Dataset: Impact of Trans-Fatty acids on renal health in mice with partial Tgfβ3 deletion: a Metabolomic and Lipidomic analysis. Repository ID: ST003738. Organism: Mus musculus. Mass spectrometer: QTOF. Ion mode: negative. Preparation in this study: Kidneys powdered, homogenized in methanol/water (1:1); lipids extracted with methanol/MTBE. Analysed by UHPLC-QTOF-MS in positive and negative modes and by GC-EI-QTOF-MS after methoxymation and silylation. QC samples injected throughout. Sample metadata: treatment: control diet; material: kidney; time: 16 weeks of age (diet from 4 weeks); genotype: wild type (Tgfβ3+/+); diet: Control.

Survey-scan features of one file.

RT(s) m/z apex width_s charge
1372 790.957 1.1e3 31 -
1373 542.967 3.8e3 116 -
1374 336.865 2.0e3 20 -
1374 511.821 1.3e3 224 -
1374 574.968 1.2e3 104 -
1374 268.983 1.1e3 58 -
1375 489.827 1.2e3 238 -
1375 412.984 1.1e3 19 -
1376 208.984 1.5e3 132 -
1377 462.977 1.4e3 95 -
1377 205.985 1.3e3 9 -
1378 712.956 1.8e3 103 -
1378 143.938 1.7e3 119 -
1378 236.927 1.2e3 16 -
1378 267.934 1.0e3 40 -
1379 336.860 1.9e3 9 -
1379 219.966 1.6e3 186 -
1379 264.999 1.2e3 36 -
1379 756.955 1.1e3 178 -
1380 424.984 1.1e3 52 -
1381 233.946 1.1e3 9 -
1383 236.946 1.2e3 14 -
1384 745.955 3.9e3 165 -
1384 650.966 2.7e3 121 -
1384 92.903 1.5e3 47 -
1386 642.960 2.4e3 143 -
1386 188.933 2.0e3 26 -
1386 152.899 1.5e3 53 -
1386 476.829 1.3e3 124 -
1386 200.987 1.3e3 48 -
1387 225.897 1.1e3 38 -
1387 822.947 1.0e3 75 -
1387 412.993 1.0e3 8 -
1388 398.883 1.2e3 162 -
1390 724.951 1.6e3 149 -
1390 344.863 1.1e3 35 -
1391 681.960 2.8e3 159 -
1391 336.866 2.0e3 26 -
1391 250.982 1.0e3 107 -
1392 374.955 1.5e3 86 -
1392 236.928 1.4e3 29 -
1392 219.951 1.3e3 26 -
1392 462.976 1.1e3 25 -
1395 416.848 1.1e3 67 -
1395 596.006 1.0e3 80 -
1397 272.866 1.1e3 144 -
1397 681.057 1.0e3 73 -
1398 804.069 1.1e3 90 -
1399 148.917 1.4e3 115 -
1399 365.889 1.2e3 182 -
1401 188.947 1.9e3 27 -
1401 160.976 1.9e3 9 -
1402 116.986 1.3e3 55 -
1403 233.930 1.1e3 18 -
1408 97.946 1.1e3 74 -
1408 303.882 1.1e3 38 -
1409 447.974 1.4e3 99 -
1412 188.947 2.0e3 12 -
1412 521.991 1.1e3 81 -
1413 229.917 1.0e3 32 -
1414 188.933 1.6e3 12 -
1416 219.951 1.4e3 15 -
1417 175.910 1.1e3 7 -
1418 144.923 1.0e3 58 -
1420 480.880 1.0e3 58 -
1422 143.948 1.1e3 15 -
1423 336.860 1.7e3 9 -
1425 128.932 1.3e3 234 -
1426 236.928 1.3e3 35 -
1430 582.879 1.1e3 328 -
1431 731.956 2.1e3 510 -
1432 750.958 1.9e3 292 -
1432 398.883 1.2e3 41 -
1432 152.902 1.1e3 9 -
1433 250.145 1.0e3 55 -
1436 294.953 1.8e3 579 -
1436 260.916 1.4e3 212 -
1437 233.945 1.0e3 5 -
1438 188.947 1.7e3 25 -
1438 340.857 1.5e3 241 -
1438 97.946 1.2e3 23 -
1440 795.952 3.3e3 457 -
1440 468.832 1.2e3 90 -
1442 191.949 2.6e3 135 -
1444 110.979 1.8e3 54 -
1444 474.840 1.3e3 46 -
1444 330.896 1.3e3 152 -
1446 336.861 2.0e3 16 -
1448 305.867 1.2e3 9 -
1448 152.900 1.1e3 23 -
1448 88.934 1.0e3 10 -
1449 226.966 3.1e3 624 -
1452 147.893 1.4e3 486 -
1452 376.927 1.2e3 136 -
1453 233.946 1.1e3 6 -
1454 598.851 1.3e3 416 -
1454 458.863 1.0e3 121 -
1455 200.986 1.2e3 12 -
1455 117.936 1.1e3 16 -
1456 148.952 1.1e3 17 -
1457 256.934 1.2e3 97 -
1459 303.882 1.1e3 48 -
1459 295.990 1.0e3 41 -
1461 342.850 1.1e3 110 -
1463 148.950 1.0e3 11 -
1466 393.172 1.4e3 727 -
1466 666.837 1.2e3 149 -
1466 371.901 1.1e3 206 -
1466 344.863 1.0e3 63 -
1467 310.931 3.1e3 700 -
1468 188.933 2.1e3 23 -
1468 236.928 1.1e3 25 -
1469 862.686 1.1e3 8 1
1470 250.982 1.1e3 59 -
1471 172.909 1.2e3 322 -
1473 375.843 2.5e3 710 -
1473 246.936 1.2e3 70 -
1474 188.947 1.9e3 23 -
1474 246.934 1.0e3 10 -
1475 219.951 1.3e3 19 -
1475 233.937 1.2e3 15 -
1477 196.920 1.2e3 98 -
1477 97.946 1.1e3 42 -
1478 191.931 1.7e3 225 -
1479 974.933 1.1e3 215 -
1481 116.986 1.5e3 63 -
1482 129.976 1.9e3 306 -
1482 248.884 1.3e3 70 -
1483 374.953 1.1e3 22 -
1484 336.861 2.3e3 41 -
1485 276.896 1.2e3 24 -
1485 355.029 1.1e3 15 -
1485 256.934 1.1e3 16 -
1485 196.921 1.0e3 10 -
1486 225.897 1.2e3 173 -
1487 303.876 1.1e3 8 -
1489 188.946 1.8e3 10 -
1489 588.896 1.1e3 117 -
1489 460.986 1.1e3 10 -
1491 175.910 1.4e3 130 -
1491 233.940 1.2e3 26 -
1491 201.894 1.0e3 40 -
1492 458.862 1.1e3 64 -
1494 281.951 1.0e3 19 -
1495 190.888 1.2e3 176 -
1495 620.779 1.1e3 172 -
1496 97.946 1.1e3 67 -
1496 185.925 1.1e3 14 -
1496 524.974 1.0e3 11 -
1498 350.860 1.4e3 103 -
1498 339.875 1.1e3 221 -
1499 100.953 3.4e3 10 -
1499 404.976 1.2e3 8 -
1500 236.929 1.5e3 25 -
1500 321.893 1.3e3 85 -
1500 459.002 1.0e3 13 -
1500 256.933 1.0e3 16 -
1500 236.947 1.0e3 8 -
1501 181.926 1.0e3 52 -
1502 254.935 1.9e3 43 -
1502 474.839 1.3e3 112 -
1503 188.941 1.8e3 9 -
1503 88.933 1.0e3 29 -
1503 447.974 1.0e3 15 -
1504 355.029 1.1e3 17 -
1505 375.951 1.7e3 15 -
1505 367.902 1.0e3 6 -
1506 184.890 1.2e3 139 -
1506 310.860 1.1e3 120 -
1508 188.946 2.0e3 49 -
1508 876.952 1.1e3 34 -
1509 774.947 1.6e3 353 -
1509 148.917 1.5e3 48 -
1509 439.888 1.3e3 304 -
1509 618.783 1.2e3 491 -
1509 344.863 1.0e3 41 -
1510 576.973 1.1e3 115 -
1510 236.928 1.1e3 18 -
1511 306.911 1.5e3 138 -
1511 862.944 1.1e3 58 -
1512 398.883 1.1e3 109 -
1512 148.949 1.0e3 45 -
1513 100.953 3.9e3 12 -
1513 184.920 1.2e3 56 -
1514 137.899 2.0e3 455 -
1514 308.907 1.1e3 42 -
1514 390.875 1.0e3 21 -
1515 188.934 1.9e3 38 -
1517 384.862 1.4e3 381 -
1517 1045.935 1.0e3 197 -
1517 390.905 1.0e3 12 -
1518 514.892 1.3e3 422 -
1518 266.151 1.3e3 307 -
1519 610.973 1.1e3 36 -
1520 545.969 1.1e3 177 -
1520 191.001 1.0e3 14 -
1521 330.896 1.2e3 118 -
1522 191.931 2.0e3 102 -
1522 123.005 1.0e3 15 -
1523 117.936 1.2e3 65 -
